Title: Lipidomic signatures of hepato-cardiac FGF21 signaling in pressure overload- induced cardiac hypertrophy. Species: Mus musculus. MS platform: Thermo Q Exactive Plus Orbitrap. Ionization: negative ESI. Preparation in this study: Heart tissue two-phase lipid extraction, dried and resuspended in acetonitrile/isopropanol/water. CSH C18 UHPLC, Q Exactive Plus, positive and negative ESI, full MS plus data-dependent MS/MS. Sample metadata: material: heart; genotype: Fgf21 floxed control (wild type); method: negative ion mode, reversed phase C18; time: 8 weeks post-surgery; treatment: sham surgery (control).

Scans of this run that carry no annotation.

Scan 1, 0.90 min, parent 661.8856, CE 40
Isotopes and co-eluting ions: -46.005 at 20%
m/z (Th)	INTENSITY %
96.9588	75
183.0118	34
206.9203	20
311.1703	89
312.1725	100
410.1098	22

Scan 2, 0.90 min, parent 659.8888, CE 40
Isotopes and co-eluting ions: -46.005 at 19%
m/z (Th)	INTENSITY %
183.0111	26
311.1692	100
396.2665	14
396.3196	12

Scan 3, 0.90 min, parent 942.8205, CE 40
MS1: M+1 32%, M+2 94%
m/z (Th)	INTENSITY %
183.0111	26
316.9078	5
325.1845	100
326.1891	6
327.1828	8

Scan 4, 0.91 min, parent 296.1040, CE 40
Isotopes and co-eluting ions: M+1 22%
m/z (Th)	INTENSITY %
57.0330	5
83.0123	100
92.0491	38
98.9545	23
108.0442	7
176.0708	97
252.1678	4

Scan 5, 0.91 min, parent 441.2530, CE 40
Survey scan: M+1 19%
m/z (Th)	INTENSITY %
79.9559	11
96.9587	70
122.9743	6
325.1863	6
441.2529	100

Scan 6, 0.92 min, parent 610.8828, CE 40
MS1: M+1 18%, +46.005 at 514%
m/z (Th)	INTENSITY %
54.2480	14
56.4505	14
57.5309	16
57.8680	17
68.4869	100
78.9574	21
116.2829	14
152.4027	15
163.6626	14
227.5987	13

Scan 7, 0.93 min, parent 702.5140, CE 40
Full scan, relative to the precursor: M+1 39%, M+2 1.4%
m/z (Th)	INTENSITY %
183.0113	32
325.1847	100

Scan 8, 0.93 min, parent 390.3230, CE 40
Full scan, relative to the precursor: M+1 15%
m/z (Th)	INTENSITY %
68.6138	100
70.0822	22
98.5321	18
113.1453	17
162.7736	21
256.0371	19

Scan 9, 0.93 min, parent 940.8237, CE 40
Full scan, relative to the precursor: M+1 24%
m/z (Th)	INTENSITY %
183.0116	34
325.1846	100

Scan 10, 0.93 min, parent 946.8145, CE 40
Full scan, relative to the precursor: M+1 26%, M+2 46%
m/z (Th)	INTENSITY %
139.1460	26
183.0124	38
206.9459	27
255.9540	36
259.1779	26
318.9052	37
325.1859	100
404.2953	27
528.2348	31
555.1459	35

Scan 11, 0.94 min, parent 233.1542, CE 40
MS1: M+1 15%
m/z (Th)	INTENSITY %
83.0485	1
158.8920	1
217.1228	1
233.1549	100

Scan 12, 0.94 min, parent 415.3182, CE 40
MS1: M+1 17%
m/z (Th)	INTENSITY %
102.0547	100
115.0196	62
171.1372	10
180.0354	8
326.9908	9

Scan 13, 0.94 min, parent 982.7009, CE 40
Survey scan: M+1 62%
m/z (Th)	INTENSITY %
183.0113	32
325.1847	100

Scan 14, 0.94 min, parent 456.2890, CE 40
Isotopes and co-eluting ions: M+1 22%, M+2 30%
m/z (Th)	INTENSITY %
61.9868	74
107.0971	31
326.1895	100
371.1684	35
427.6920	35

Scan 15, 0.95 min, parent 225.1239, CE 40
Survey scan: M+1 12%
m/z (Th)	INTENSITY %
92.9942	5
111.0049	3
148.8997	23
163.8871	14
164.8948	32
182.1179	34
192.8892	6
204.9895	14
205.0087	4
225.1246	100

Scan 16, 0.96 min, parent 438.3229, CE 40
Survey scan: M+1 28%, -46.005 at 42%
m/z (Th)	INTENSITY %
58.3548	19
67.6602	15
68.5869	100
79.6197	16
96.5122	30
101.2017	16
146.0527	19
159.7661	15
336.2562	18
418.8790	19

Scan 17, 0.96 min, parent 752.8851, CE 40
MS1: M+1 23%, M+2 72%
m/z (Th)	INTENSITY %
68.9776	100
68.9809	31
103.1140	35
127.9431	32
190.7804	32
325.1848	90
436.4576	37
469.7732	34
689.2568	37
701.4287	35

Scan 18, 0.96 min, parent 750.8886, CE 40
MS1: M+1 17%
m/z (Th)	INTENSITY %
57.7701	65
62.3375	66
69.8454	100
71.2958	61
72.1204	71
111.7316	67
112.1576	68
155.8998	66
439.4983	78

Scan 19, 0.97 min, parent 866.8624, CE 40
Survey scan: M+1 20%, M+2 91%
m/z (Th)	INTENSITY %
92.1110	35
115.9194	100
158.9740	38
168.8519	39
520.9940	52
522.4910	39
533.4140	53
760.1575	48

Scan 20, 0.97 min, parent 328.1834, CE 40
m/z (Th)	INTENSITY %
58.0282	2
81.9514	2
184.0146	2
185.0061	19
186.0102	19
187.0185	3
218.0051	2
236.2381	6
256.2646	3
328.1851	100

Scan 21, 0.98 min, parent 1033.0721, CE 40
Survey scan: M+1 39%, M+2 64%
m/z (Th)	INTENSITY %
71.5557	47
72.7627	47
96.5124	100
101.2571	60
111.3889	53
135.8670	53
220.0046	54
781.1027	59

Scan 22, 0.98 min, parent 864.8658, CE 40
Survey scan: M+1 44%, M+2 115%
m/z (Th)	INTENSITY %
71.3694	90
74.6101	84
77.5329	88
96.7178	87
97.3930	100
221.0074	90

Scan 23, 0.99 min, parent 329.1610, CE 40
m/z (Th)	INTENSITY %
147.0474	20
191.0191	7
240.9903	4
259.0833	40
308.9970	4
311.1503	100
329.1580	75

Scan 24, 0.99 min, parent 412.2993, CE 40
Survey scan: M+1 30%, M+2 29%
m/z (Th)	INTENSITY %
64.0265	17
96.9587	100
165.8653	16
199.2337	17
281.7105	17

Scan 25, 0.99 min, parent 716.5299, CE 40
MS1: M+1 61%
m/z (Th)	INTENSITY %
183.0114	21
197.0273	8
339.2007	100

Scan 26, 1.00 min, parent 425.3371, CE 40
m/z (Th)	INTENSITY %
59.5857	100
69.7452	79
72.0373	88
76.7266	81
144.4307	93
188.1562	97
202.8182	81
372.4968	90

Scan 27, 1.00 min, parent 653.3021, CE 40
m/z (Th)	INTENSITY %
78.9575	100
149.0000	6
285.1261	4
447.1357	6
653.3042	62

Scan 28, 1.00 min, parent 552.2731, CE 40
m/z (Th)	INTENSITY %
54.0545	5
59.0123	9
78.9576	48
140.0106	24
196.0378	11
223.0762	5
242.0438	16
283.2433	37
327.2339	100
552.2673	8

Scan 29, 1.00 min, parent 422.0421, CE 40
m/z (Th)	INTENSITY %
64.0836	88
84.0393	100
97.8693	96

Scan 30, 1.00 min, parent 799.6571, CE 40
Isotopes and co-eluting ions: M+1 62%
m/z (Th)	INTENSITY %
118.9287	85
154.1189	80
310.1127	90
337.2193	85
405.2262	92
481.2362	100

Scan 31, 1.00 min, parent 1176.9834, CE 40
m/z (Th)	INTENSITY %
142.7560	100
192.1202	93
270.5860	96
556.9313	100

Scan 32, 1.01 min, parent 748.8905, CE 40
m/z (Th)	INTENSITY %
123.8633	100
170.9956	98
221.7709	95
637.8781	97

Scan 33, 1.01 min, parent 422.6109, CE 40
m/z (Th)	INTENSITY %
67.1600	29
68.5682	100
74.2216	22
75.5317	21
96.5036	45
96.7471	24
265.1376	24
330.4500	23
340.5613	25
349.0993	23

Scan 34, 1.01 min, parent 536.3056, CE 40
m/z (Th)	INTENSITY %
115.9194	100
158.9747	35
189.2137	4
387.3109	4
467.9684	5
525.3465	4

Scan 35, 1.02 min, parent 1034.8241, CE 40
m/z (Th)	INTENSITY %
88.9144	85
104.1323	100
106.8663	82
183.9996	79
274.8562	84
313.3105	80
321.0235	80
336.8185	84

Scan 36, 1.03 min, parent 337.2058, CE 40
m/z (Th)	INTENSITY %
79.9558	9
96.9586	77
337.2062	100

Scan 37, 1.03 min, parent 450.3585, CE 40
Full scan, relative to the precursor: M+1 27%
m/z (Th)	INTENSITY %
68.0725	64
72.9916	82
95.0504	72
207.8611	65
253.2186	100

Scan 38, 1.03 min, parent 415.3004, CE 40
m/z (Th)	INTENSITY %
51.9589	78
162.0691	100
210.8400	91

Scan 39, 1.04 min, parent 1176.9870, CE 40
m/z (Th)	INTENSITY %
361.2672	74
451.7539	76
513.0721	69
767.2120	100
866.0755	78

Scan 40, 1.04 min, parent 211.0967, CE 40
m/z (Th)	INTENSITY %
69.0331	5
104.9941	7
116.9944	5
125.0233	8
140.9956	5
167.1069	100
171.0049	5
193.0868	9
196.0534	5
211.0970	20

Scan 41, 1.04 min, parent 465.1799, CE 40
m/z (Th)	INTENSITY %
67.9785	18
87.0073	31
88.0025	48
99.0805	18
163.8688	19
401.1650	100

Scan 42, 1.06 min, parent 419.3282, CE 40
m/z (Th)	INTENSITY %
64.9048	14
68.8943	52
79.9557	14
96.9587	100
290.0573	16
291.0519	34
306.6896	14
328.4028	14
359.8382	14
401.1656	51

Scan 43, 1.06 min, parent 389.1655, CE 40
m/z (Th)	INTENSITY %
79.9560	21
389.1660	100

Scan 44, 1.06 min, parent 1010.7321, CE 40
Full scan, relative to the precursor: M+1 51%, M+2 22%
m/z (Th)	INTENSITY %
183.0113	29
339.2007	100

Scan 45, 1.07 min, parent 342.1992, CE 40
m/z (Th)	INTENSITY %
81.9514	1
89.9241	1
90.9321	1
99.0071	2
149.9355	1
184.0143	2
185.0061	21
186.0098	15
252.1970	2
342.2014	100

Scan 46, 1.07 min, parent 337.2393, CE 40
m/z (Th)	INTENSITY %
79.9557	11
96.9587	100
256.9843	5
293.2486	33
337.2414	39

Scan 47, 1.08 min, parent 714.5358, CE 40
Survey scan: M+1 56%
m/z (Th)	INTENSITY %
59.0341	67
144.9706	67
276.6943	65
337.2062	100
390.8482	60
445.4486	60
457.7676	72
542.6503	72
682.8995	68

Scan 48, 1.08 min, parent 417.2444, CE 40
m/z (Th)	INTENSITY %
93.0331	10
149.0960	6
255.1391	6
275.0379	5
289.0540	100
290.0617	5
303.0695	4
322.0527	6

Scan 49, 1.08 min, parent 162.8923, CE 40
m/z (Th)	INTENSITY %
54.0782	1
68.9941	2
92.9943	15
94.9928	3
118.9915	4
119.0490	4
135.0441	2
142.9917	11
145.8894	6
162.8926	100

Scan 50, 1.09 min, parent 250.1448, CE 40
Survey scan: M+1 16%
m/z (Th)	INTENSITY %
68.9164	1
234.1133	1
239.0809	1
250.1454	100

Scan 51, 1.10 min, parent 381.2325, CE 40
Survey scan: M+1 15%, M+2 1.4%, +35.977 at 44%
m/z (Th)	INTENSITY %
79.9558	10
96.9587	72
122.9746	4
381.2330	100

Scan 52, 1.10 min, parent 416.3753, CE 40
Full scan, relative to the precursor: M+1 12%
m/z (Th)	INTENSITY %
71.9459	98
131.8422	98
218.8530	93
300.2648	100

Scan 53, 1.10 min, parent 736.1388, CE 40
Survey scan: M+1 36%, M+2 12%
m/z (Th)	INTENSITY %
59.9360	11
93.9628	13
146.8778	13
480.3297	14
495.3260	14
594.0156	14
736.1407	100

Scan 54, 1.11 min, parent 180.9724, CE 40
m/z (Th)	INTENSITY %
68.9942	5
92.9923	84
132.9895	6
136.8711	7
136.9825	100
152.9168	5
161.0010	6
163.8868	12
164.8948	6
180.9727	18

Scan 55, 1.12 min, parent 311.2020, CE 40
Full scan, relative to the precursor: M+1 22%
m/z (Th)	INTENSITY %
149.0961	100
311.2018	63

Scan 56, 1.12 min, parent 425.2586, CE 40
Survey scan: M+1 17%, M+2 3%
m/z (Th)	INTENSITY %
79.9558	10
96.9587	66
122.9744	3
425.2588	100

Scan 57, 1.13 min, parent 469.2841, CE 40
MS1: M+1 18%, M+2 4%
m/z (Th)	INTENSITY %
79.9558	12
96.9587	81
122.9745	4
469.2841	100

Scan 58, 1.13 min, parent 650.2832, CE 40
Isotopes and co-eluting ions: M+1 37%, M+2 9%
m/z (Th)	INTENSITY %
115.9194	100
158.9745	25

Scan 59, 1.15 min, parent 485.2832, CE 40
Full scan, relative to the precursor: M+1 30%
m/z (Th)	INTENSITY %
62.9626	7
78.9575	3
280.1235	2
421.3138	2
455.2359	1
469.2515	10
485.2827	100

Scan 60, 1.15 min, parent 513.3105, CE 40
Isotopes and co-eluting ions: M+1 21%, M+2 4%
m/z (Th)	INTENSITY %
79.9559	12
96.9587	83
513.3102	100
